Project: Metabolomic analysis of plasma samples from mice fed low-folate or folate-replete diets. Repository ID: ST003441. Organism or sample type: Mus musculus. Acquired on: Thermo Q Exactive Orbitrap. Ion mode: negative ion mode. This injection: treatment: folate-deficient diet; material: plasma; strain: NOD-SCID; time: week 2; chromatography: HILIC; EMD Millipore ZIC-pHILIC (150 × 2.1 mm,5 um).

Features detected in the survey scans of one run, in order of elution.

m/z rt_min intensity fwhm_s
169.087 2.14 2.0e5 14
387.204 2.14 1.8e5 6
245.140 2.14 1.7e5 8
201.114 2.14 1.6e5 18
199.134 2.14 1.4e5 17
153.092 2.14 1.3e5 15
240.125 2.14 1.2e5 8
270.045 2.14 1.2e5 6
313.120 2.14 1.1e5 8
780.559 2.14 8.5e4 7
297.048 2.14 7.7e4 215
263.150 2.16 3.6e5 5
249.186 2.16 2.9e5 7
212.130 2.16 2.8e5 5
145.087 2.16 2.6e5 5
380.258 2.16 2.4e5 9
196.098 2.16 1.7e5 7
347.154 2.16 1.6e5 14
377.271 2.16 1.4e5 5
327.219 2.16 1.2e5 8
213.114 2.16 1.2e5 5
305.177 2.16 1.1e5 9
184.098 2.16 1.1e5 7
254.140 2.16 1.0e5 10
246.208 2.16 1.0e5 9
227.093 2.16 7.9e4 12
225.114 2.16 6.6e4 7
258.172 2.18 4.1e5 10
127.077 2.18 3.9e5 6
99.009 2.18 3.5e5 6
179.035 2.18 3.4e5 5
246.099 2.18 3.2e5 5
303.128 2.18 3.2e5 6
183.103 2.18 3.1e5 7
185.028 2.18 2.9e5 10
142.070 2.18 2.9e5 5
273.171 2.18 2.9e5 6
163.077 2.18 2.9e5 6
188.039 2.18 2.5e5 5
271.192 2.18 2.1e5 6
376.227 2.18 2.1e5 7
175.098 2.18 2.0e5 5
189.114 2.18 1.8e5 7
279.161 2.18 1.7e5 5
154.088 2.18 1.7e5 8
315.182 2.18 1.7e5 3
227.130 2.18 1.7e5 10
813.740 2.18 1.6e5 5
285.171 2.18 1.6e5 9
297.171 2.18 1.5e5 12
149.061 2.18 1.5e5 5
373.224 2.18 1.4e5 5
271.155 2.18 1.4e5 7
299.187 2.18 1.4e5 6
134.085 2.18 1.4e5 6
223.109 2.18 1.3e5 7
185.082 2.18 1.3e5 24
166.052 2.18 1.3e5 29
325.203 2.18 1.2e5 6
323.093 2.18 1.2e5 5
279.103 2.18 1.2e5 6
244.156 2.18 1.1e5 7
199.098 2.18 1.1e5 23
243.124 2.18 1.1e5 7
489.323 2.18 1.1e5 9
229.156 2.18 9.4e4 9
113.025 2.18 8.4e4 9
211.171 2.18 8.3e4 6
113.061 2.18 5.7e4 65
261.150 2.18 5.7e4 43
254.104 2.18 5.3e4 29
128.085 2.20 4.7e5 5
267.161 2.20 3.4e5 9
163.040 2.20 2.4e5 13
400.199 2.20 2.3e5 6
347.136 2.20 2.1e5 3
429.178 2.20 1.9e5 6
319.123 2.20 1.7e5 12
207.013 2.20 1.1e5 12
261.135 2.20 1.0e5 7
213.077 2.20 9.1e4 16
171.067 2.20 8.8e4 222
215.093 2.20 7.1e4 15
202.109 2.22 4.7e5 15
243.161 2.22 4.5e5 9
125.900 2.22 1.6e5 6
140.072 2.22 7.0e4 12
173.082 2.22 5.4e4 40
121.077 2.24 9.8e4 10
762.514 2.24 9.0e4 34
235.122 2.24 5.7e4 16
321.148 2.26 2.6e5 13
182.046 2.26 1.7e5 15
191.020 2.26 8.9e4 21
329.192 2.26 5.6e4 29
295.131 2.28 4.7e5 14
242.050 2.28 1.9e5 13
164.072 2.28 9.7e4 19
328.123 2.28 8.1e4 9
226.018 2.28 7.9e4 6
466.309 2.28 5.0e4 110
193.109 2.28 4.1e4 13
125.900 2.30 1.6e5 7
144.046 2.30 9.0e4 12
909.555 2.30 5.8e4 11
208.066 2.30 5.6e4 16
386.183 2.30 3.9e4 7
307.032 2.32 5.3e4 8
701.512 2.32 4.3e4 8
750.551 2.32 4.1e4 34
203.112 2.32 4.0e4 11
146.025 2.34 2.0e5 11
875.626 2.34 4.3e4 9
223.799 2.34 4.3e4 5
249.136 2.34 3.9e4 9
203.002 2.36 1.1e5 11
248.974 2.36 9.6e4 210
133.087 2.36 8.8e4 29
767.548 2.36 4.1e4 50
128.072 2.36 3.8e4 15
232.024 2.38 1.0e5 13
91.065 2.38 6.8e4 6
143.916 2.38 5.2e4 42
139.077 2.38 4.2e4 52
197.082 2.38 3.9e4 11
199.008 2.40 1.8e5 14
203.093 2.40 4.1e4 58
92.984 2.42 1.4e5 28
898.622 2.44 3.7e4 16
172.106 2.44 3.6e4 34
164.036 2.44 3.6e4 12
224.023 2.46 1.8e5 29
125.900 2.46 1.4e5 8
79.957 2.46 1.2e5 12
251.130 2.46 4.3e4 44
93.035 2.47 3.1e5 16
137.025 2.47 3.0e5 14
173.991 2.47 1.8e5 11
149.001 2.47 1.3e5 12
130.088 2.47 1.2e5 33
91.066 2.47 6.7e4 39
167.083 2.47 6.4e4 16
94.180 2.47 4.4e4 60
161.002 2.47 4.3e4 9
674.490 2.47 4.3e4 27
762.553 2.47 4.2e4 7
96.736 2.47 3.8e4 35
722.489 2.47 3.6e4 25
136.017 2.49 1.0e5 9
188.003 2.49 8.4e4 9
873.677 2.49 4.2e4 39
714.512 2.49 3.7e4 6
149.010 2.49 3.5e4 133
223.030 2.51 1.7e5 33
227.998 2.53 1.4e5 12
171.013 2.53 1.3e5 13
92.022 2.53 8.1e4 15
125.061 2.53 6.4e4 29
167.837 2.53 4.3e4 48
208.098 2.53 3.7e4 12
74.991 2.55 1.7e5 12
193.070 2.57 3.6e5 28
125.900 2.57 1.5e5 7
74.025 2.57 1.1e5 31
217.996 2.57 1.1e5 9
201.077 2.57 7.5e4 72
94.982 2.57 6.4e4 19
93.002 2.57 5.3e4 15
147.046 2.59 7.2e4 19
98.398 2.59 6.2e4 12
180.034 2.59 5.4e4 14
727.525 2.59 3.7e4 33
119.050 2.59 3.6e4 20
116.072 2.61 3.6e4 51
187.062 2.63 1.2e5 27
402.103 2.63 3.6e4 26
524.279 2.63 3.6e4 15
165.056 2.65 4.3e5 20
202.019 2.65 2.7e5 11
212.003 2.65 6.1e4 7
237.187 2.65 3.9e4 12
249.023 2.67 4.8e5 12
125.900 2.67 1.5e5 83
386.183 2.67 3.7e4 87
107.050 2.67 3.5e4 19
253.018 2.69 1.9e5 12
169.834 2.69 6.9e4 27
98.398 2.69 5.8e4 36
98.025 2.71 1.8e5 15
181.992 2.71 1.0e5 12
248.006 2.71 5.9e4 13
192.064 2.71 5.8e4 14
128.085 2.71 4.3e4 14
889.577 2.73 3.8e4 78
233.094 2.73 3.7e4 13
148.041 2.75 8.2e4 13
173.987 2.77 1.3e5 9
220.065 2.77 1.2e5 28
116.929 2.77 1.1e5 117
203.083 2.77 6.1e4 17
281.151 2.77 4.1e4 58
226.109 2.77 3.6e4 172
226.120 2.79 4.0e4 21
112.041 2.81 1.8e5 34
366.033 2.81 6.9e4 27
273.066 2.81 4.6e4 15
141.056 2.81 3.5e4 112
226.018 2.83 5.4e4 9
205.109 2.83 4.5e4 39
143.035 2.85 2.6e5 34
102.064 2.85 8.1e4 25
219.045 2.85 3.6e4 14
188.987 2.89 3.1e5 8
239.141 2.89 1.7e5 242
178.966 2.89 6.2e4 8
183.078 2.89 5.2e4 18
204.982 2.89 4.6e4 8
194.906 2.91 1.4e5 204
241.120 2.91 8.7e4 43
210.114 2.91 3.6e4 172
194.050 2.93 9.8e4 18
233.104 2.95 7.3e4 41
215.998 2.95 4.7e4 9
491.339 2.95 3.8e4 21
188.093 2.97 1.9e5 26
249.089 2.97 9.2e4 25
376.038 2.97 5.1e4 28
444.164 2.97 3.9e4 6
219.172 2.97 3.8e4 24
156.067 2.99 1.6e5 27
429.178 2.99 6.4e4 12
341.125 2.99 5.0e4 18
244.164 2.99 3.7e4 25
133.077 2.99 3.7e4 14
121.041 3.01 2.2e5 11
342.114 3.01 8.5e4 25
142.051 3.01 6.4e4 30
265.148 3.01 5.1e4 35
241.084 3.03 9.9e4 17
337.040 3.03 9.7e4 15
301.112 3.03 6.9e4 58
328.123 3.03 6.2e4 13
277.060 3.03 5.7e4 13
224.093 3.03 4.3e4 43
244.029 3.05 1.8e5 11
134.061 3.05 9.4e4 18
149.028 3.05 6.2e4 15
94.983 3.05 5.6e4 14
273.092 3.05 5.6e4 36
352.018 3.05 4.1e4 18
263.104 3.05 3.9e4 26
188.036 3.07 3.6e5 15
275.104 3.07 4.8e4 18
144.046 3.09 2.8e5 18
201.114 3.09 2.3e5 26
319.141 3.09 1.4e5 27
279.124 3.09 5.0e4 21
192.982 3.09 4.9e4 7
198.069 3.09 4.9e4 13
337.203 3.09 3.5e4 30
148.044 3.11 5.1e4 25
283.156 3.13 1.7e5 38
156.997 3.13 1.0e5 11
189.077 3.13 5.2e4 36
241.182 3.13 4.3e4 26
234.081 3.13 3.8e4 23
138.020 3.15 2.3e5 18
130.067 3.15 6.9e4 12
124.041 3.15 5.5e4 19
99.045 3.15 5.4e4 57
265.120 3.15 5.4e4 26
419.060 3.15 4.9e4 19
247.119 3.15 4.6e4 36
218.094 3.15 4.0e4 15
219.172 3.16 4.0e4 39
151.052 3.18 2.7e5 13
321.148 3.18 1.7e5 23
263.060 3.18 1.6e5 18
237.150 3.18 3.9e4 64
632.330 3.20 6.5e4 62
186.114 3.24 4.8e5 27
259.046 3.24 1.1e5 14
260.151 3.24 8.1e4 31
76.970 3.26 4.4e5 34
253.145 3.26 3.2e5 40
169.051 3.26 5.9e4 20
94.069 3.26 5.0e4 7
174.078 3.26 3.5e4 54
176.039 3.28 3.8e5 23
99.009 3.28 2.6e5 20
107.934 3.28 1.1e5 132
188.072 3.28 9.8e4 15
98.398 3.28 4.6e4 18
229.039 3.30 8.6e4 13
186.078 3.30 7.2e4 27
187.117 3.30 5.5e4 24
195.034 3.30 4.7e4 27
113.036 3.34 6.7e4 17
101.025 3.36 1.3e5 24
131.035 3.36 9.4e4 24
204.982 3.36 6.8e4 11
291.092 3.36 6.6e4 65
130.931 3.36 3.8e4 99
227.104 3.38 6.6e4 36
188.003 3.38 4.7e4 10
367.162 3.40 7.9e4 37
188.057 3.40 6.2e4 25
144.067 3.42 3.9e5 23
227.166 3.42 3.7e4 70
227.998 3.44 7.2e4 14
174.056 3.44 5.9e4 17
96.960 3.44 5.4e4 14
126.056 3.44 4.5e4 117
233.013 3.44 3.8e4 11
376.017 3.46 1.1e5 13
158.119 3.46 1.0e5 21
210.089 3.48 4.6e4 24
321.157 3.48 3.8e4 35
281.140 3.50 7.4e4 45
125.025 3.50 7.1e4 18
94.069 3.50 4.6e4 14
102.056 3.50 3.9e4 176
145.051 3.52 8.4e4 38
344.167 3.52 3.7e4 35
401.158 3.54 1.7e5 37
277.120 3.54 5.7e4 27
98.398 3.54 4.0e4 30
104.072 3.54 3.9e4 14
183.067 3.56 4.5e5 14
231.078 3.56 1.2e5 20
261.089 3.56 8.6e4 27
139.077 3.56 8.2e4 14
326.108 3.56 3.7e4 49
319.133 3.56 3.6e4 24
435.142 3.56 3.6e4 37
343.163 3.58 2.0e5 36
284.089 3.58 5.3e4 18
202.109 3.58 4.9e4 43
297.146 3.58 4.9e4 29
282.984 3.58 4.5e4 13
263.045 3.60 4.6e4 13
386.062 3.60 3.5e4 25
193.062 3.62 1.3e5 19
237.092 3.62 7.4e4 42
186.057 3.62 5.9e4 18
180.034 3.64 2.9e5 18
387.070 3.64 1.9e5 23
227.068 3.66 9.3e4 13
264.001 3.66 6.8e4 12
255.089 3.68 1.2e5 24
137.036 3.70 1.8e5 19
85.030 3.72 2.2e5 31
173.046 3.72 9.4e4 37
203.998 3.72 7.4e4 14
161.082 3.72 4.4e4 24
82.030 3.72 3.7e4 30
429.081 3.74 1.1e5 31
238.076 3.74 4.2e4 23
336.139 3.74 3.8e4 35
147.067 3.76 2.4e5 25
203.003 3.76 1.2e5 12
275.097 3.76 8.7e4 35
243.135 3.76 5.9e4 45
227.998 3.78 1.7e5 16
283.083 3.78 1.6e5 23
233.013 3.78 4.5e4 12
335.136 3.80 2.4e5 31
177.023 3.80 1.5e5 18
106.041 3.80 4.9e4 109
191.083 3.80 4.7e4 20
227.141 3.80 3.9e4 27
225.150 3.82 6.0e4 48
138.056 3.82 5.2e4 32
257.140 3.82 3.7e4 57
243.124 3.84 4.6e4 42
229.120 3.86 1.5e5 32
220.066 3.86 6.0e4 26
400.210 3.88 6.6e4 65
238.022 3.88 5.8e4 36
261.044 3.90 3.9e5 21
202.019 3.90 9.1e4 13
200.003 3.90 7.5e4 14
164.036 3.90 3.9e4 18
76.970 3.92 4.7e5 51
210.045 3.92 4.5e4 20
251.079 3.98 6.5e4 17
378.033 3.98 5.1e4 19
94.069 3.98 4.2e4 31
211.987 4.00 9.5e4 11
229.145 4.00 4.4e4 65
212.013 4.02 1.3e5 9
252.088 4.02 1.1e5 26
158.062 4.04 8.8e4 15
226.049 4.04 5.0e4 17
613.222 4.04 4.9e4 12
135.945 4.04 4.6e4 180
463.946 4.06 6.7e4 14
136.041 4.06 5.4e4 26
94.069 4.06 4.1e4 14
79.957 4.08 3.3e5 15
